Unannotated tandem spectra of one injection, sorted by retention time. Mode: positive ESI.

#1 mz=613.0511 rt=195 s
mz_array = [238.897, 315.158, 317.079, 318.036, 332.084, 333.069, 334.129, 335.191, 550.916, 566.555, 580.966, 581.972, 594.082, 595.399]
intensity_array = [133, 179, 170, 999, 273, 353, 339, 171, 188, 147, 145, 158, 131, 155]

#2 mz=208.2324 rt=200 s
mz_array = [135.078, 146.109, 148.053, 158.023, 163.982, 171.053, 171.991, 175.116, 176.071, 178.052, 187.934, 188.846, 188.990]
intensity_array = [180, 192, 109, 489, 229, 126, 143, 36, 999, 315, 411, 233, 61]

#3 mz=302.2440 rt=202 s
mz_array = [159.017, 199.991, 215.120, 226.977, 228.107, 243.020, 261.005, 271.006, 272.006, 273.019, 282.991, 284.008, 285.043, 286.101]
intensity_array = [37, 56, 50, 54, 43, 59, 44, 348, 999, 148, 118, 47, 35, 51]

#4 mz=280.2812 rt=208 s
mz_array = [159.093, 161.091, 163.052, 176.123, 177.046, 178.068, 179.028, 187.048, 202.037, 205.031, 208.050, 220.100, 248.041, 249.034]
intensity_array = [264, 395, 235, 229, 640, 256, 730, 935, 685, 759, 999, 225, 274, 217]

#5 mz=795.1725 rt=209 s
mz_array = [477.936, 502.049, 502.950, 519.044, 519.930, 520.200, 529.967, 530.983, 547.099, 547.977, 549.019, 570.017, 570.882, 632.877]
intensity_array = [71, 149, 66, 89, 94, 92, 304, 73, 57, 999, 430, 115, 67, 93]

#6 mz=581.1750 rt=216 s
mz_array = [213.015, 254.044, 272.023, 301.029, 302.012, 303.110, 335.078, 388.027, 469.970, 534.154, 548.932, 550.010, 562.121, 562.997]
intensity_array = [38, 63, 142, 58, 999, 228, 111, 36, 32, 47, 38, 40, 87, 69]

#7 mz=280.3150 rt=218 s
mz_array = [159.033, 161.037, 177.046, 179.044, 187.055, 202.046, 205.044, 208.048, 218.016, 220.047, 231.043, 234.046, 247.986, 262.045]
intensity_array = [304, 451, 623, 549, 890, 709, 726, 999, 380, 255, 457, 294, 247, 257]

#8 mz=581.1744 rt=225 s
mz_array = [272.066, 302.061, 303.083, 304.150, 333.112, 334.034, 335.157, 437.932, 451.961, 508.273, 527.649, 545.970, 562.063, 563.054]
intensity_array = [72, 999, 458, 72, 91, 75, 88, 72, 98, 76, 68, 80, 82, 127]

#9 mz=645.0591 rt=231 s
mz_array = [199.063, 228.051, 253.970, 270.027, 271.055, 272.020, 302.067, 303.073, 332.091, 333.131, 334.056, 335.068, 463.963]
intensity_array = [23, 22, 70, 48, 100, 196, 214, 21, 22, 35, 999, 204, 21]

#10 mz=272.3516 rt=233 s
mz_array = [144.115, 185.052, 187.115, 210.991, 211.123, 226.234, 227.103, 227.876, 229.083, 235.298, 242.986, 253.024, 253.208, 254.074]
intensity_array = [417, 317, 182, 493, 220, 290, 249, 180, 574, 268, 261, 801, 199, 999]

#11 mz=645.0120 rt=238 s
mz_array = [272.098, 278.052, 302.022, 303.144, 333.038, 334.063, 335.064, 454.868, 485.098, 584.172, 623.091, 625.026, 626.911, 627.847]
intensity_array = [184, 68, 234, 76, 212, 999, 424, 77, 70, 106, 67, 96, 73, 114]

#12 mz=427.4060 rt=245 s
mz_array = [201.130, 225.099, 226.063, 227.094, 253.066, 271.030, 293.094, 295.101, 300.162, 311.079, 312.130, 365.080, 409.137, 410.059]
intensity_array = [824, 389, 352, 999, 889, 556, 817, 365, 656, 751, 440, 406, 777, 353]

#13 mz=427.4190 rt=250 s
mz_array = [173.182, 269.132, 271.040, 281.047, 288.071, 311.150, 319.147, 365.195, 382.171, 384.961, 399.047, 409.121, 410.144, 411.064]
intensity_array = [382, 584, 609, 441, 488, 607, 520, 811, 604, 492, 471, 999, 538, 441]

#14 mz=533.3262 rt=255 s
mz_array = [171.005, 177.070, 189.060, 195.075, 215.045, 239.110, 251.042, 283.115, 295.152, 383.159, 427.159, 445.198, 489.198, 515.108]
intensity_array = [268, 719, 322, 280, 601, 473, 337, 366, 270, 302, 449, 910, 999, 321]

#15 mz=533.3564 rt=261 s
mz_array = [176.863, 177.108, 189.069, 215.071, 220.964, 239.066, 283.178, 295.030, 339.081, 445.228, 489.191, 514.136, 515.145, 516.017]
intensity_array = [314, 380, 362, 589, 312, 520, 318, 336, 325, 930, 999, 373, 686, 681]

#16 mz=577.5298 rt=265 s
mz_array = [177.069, 214.945, 220.966, 239.146, 283.168, 295.087, 339.121, 382.840, 383.092, 489.202, 490.247, 515.296, 524.165, 533.212]
intensity_array = [311, 417, 243, 554, 422, 213, 263, 218, 267, 528, 336, 186, 264, 999]

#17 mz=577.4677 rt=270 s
mz_array = [177.055, 239.053, 313.088, 383.152, 427.151, 444.915, 489.125, 498.078, 531.101, 533.145, 540.162, 558.025, 559.083, 560.928]
intensity_array = [545, 836, 450, 707, 576, 460, 999, 521, 529, 769, 805, 544, 553, 550]

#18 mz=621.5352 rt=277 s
mz_array = [177.088, 239.116, 258.944, 283.142, 333.033, 471.149, 500.915, 533.198, 545.116, 577.239, 602.809, 603.096, 604.706, 611.397]
intensity_array = [586, 988, 596, 568, 390, 451, 427, 448, 466, 999, 393, 505, 466, 405]

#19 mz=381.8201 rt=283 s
mz_array = [157.084, 227.115, 233.107, 247.061, 259.096, 273.103, 275.141, 277.071, 285.176, 303.130, 317.143, 335.128, 353.188, 363.197]
intensity_array = [999, 448, 299, 297, 452, 300, 348, 471, 381, 637, 363, 344, 442, 613]

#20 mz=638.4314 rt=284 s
mz_array = [305.017, 305.962, 341.149, 343.041, 355.076, 356.140, 373.110, 486.088, 534.196, 602.058, 620.077, 621.199, 621.400, 622.236]
intensity_array = [397, 48, 72, 70, 231, 79, 49, 39, 41, 37, 58, 999, 65, 233]

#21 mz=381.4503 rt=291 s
mz_array = [157.147, 233.109, 270.107, 275.132, 277.135, 285.164, 293.131, 303.132, 317.173, 321.122, 335.167, 345.085, 363.144, 364.207]
intensity_array = [230, 295, 300, 324, 256, 338, 387, 449, 366, 290, 567, 395, 999, 260]

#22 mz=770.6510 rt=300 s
mz_array = [447.102, 471.247, 472.145, 473.175, 474.198, 475.151, 491.017, 734.862, 750.902, 751.171, 751.707, 752.103, 753.301, 754.301]
intensity_array = [37, 76, 184, 674, 131, 187, 39, 45, 57, 57, 48, 43, 999, 172]

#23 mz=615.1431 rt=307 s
mz_array = [318.978, 336.043, 337.139, 356.040, 444.176, 568.193, 570.115, 571.079, 595.890, 596.102, 596.277, 596.899, 597.990, 598.888]
intensity_array = [999, 317, 390, 293, 302, 296, 329, 373, 595, 320, 331, 523, 721, 408]

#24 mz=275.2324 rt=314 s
mz_array = [145.068, 147.006, 159.096, 161.038, 173.144, 177.048, 189.019, 201.060, 213.082, 229.100, 231.097, 233.139, 247.028, 257.094]
intensity_array = [158, 865, 181, 251, 329, 521, 224, 866, 341, 539, 190, 173, 380, 999]

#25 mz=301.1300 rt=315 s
mz_array = [198.938, 217.043, 218.013, 239.053, 241.173, 242.074, 255.061, 258.011, 259.107, 259.999, 263.016, 281.099, 283.065, 284.142]
intensity_array = [148, 265, 99, 205, 381, 99, 105, 120, 647, 145, 114, 351, 999, 96]

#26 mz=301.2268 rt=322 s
mz_array = [199.080, 213.056, 217.103, 239.130, 240.029, 241.010, 253.131, 255.068, 257.102, 258.111, 259.073, 281.146, 282.052, 283.066]
intensity_array = [125, 146, 300, 207, 144, 299, 85, 132, 347, 109, 999, 348, 166, 386]

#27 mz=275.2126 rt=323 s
mz_array = [187.014, 189.134, 201.058, 209.072, 213.089, 214.117, 227.097, 228.135, 229.034, 231.068, 245.110, 246.097, 255.144, 257.063]
intensity_array = [134, 176, 549, 206, 678, 177, 999, 139, 168, 516, 452, 306, 263, 538]

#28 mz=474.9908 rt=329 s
mz_array = [195.102, 196.093, 223.134, 224.141, 251.044, 252.138, 357.061, 439.145, 440.196, 441.056, 455.087, 456.188, 457.127, 458.153]
intensity_array = [407, 73, 999, 131, 366, 61, 55, 396, 105, 61, 165, 82, 478, 138]

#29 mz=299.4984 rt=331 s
mz_array = [197.057, 211.185, 213.125, 234.991, 239.119, 240.091, 253.089, 255.063, 257.094, 258.117, 263.171, 270.154, 281.125, 282.067]
intensity_array = [132, 96, 62, 68, 355, 189, 424, 251, 495, 147, 141, 62, 999, 81]

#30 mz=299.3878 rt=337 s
mz_array = [197.147, 211.057, 213.028, 239.121, 240.121, 241.076, 253.137, 255.082, 257.109, 262.173, 263.103, 279.107, 281.108, 282.042]
intensity_array = [113, 159, 57, 700, 60, 71, 177, 169, 357, 59, 92, 64, 999, 63]

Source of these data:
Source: Fungi
MS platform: amaZon X
Preparation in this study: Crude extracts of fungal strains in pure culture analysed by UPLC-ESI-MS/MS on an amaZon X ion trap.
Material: crude extract of pure fungal culture
Setting: root endosphere isolate
Method: UPLC-ESI-MS/MS, amaZon X
Data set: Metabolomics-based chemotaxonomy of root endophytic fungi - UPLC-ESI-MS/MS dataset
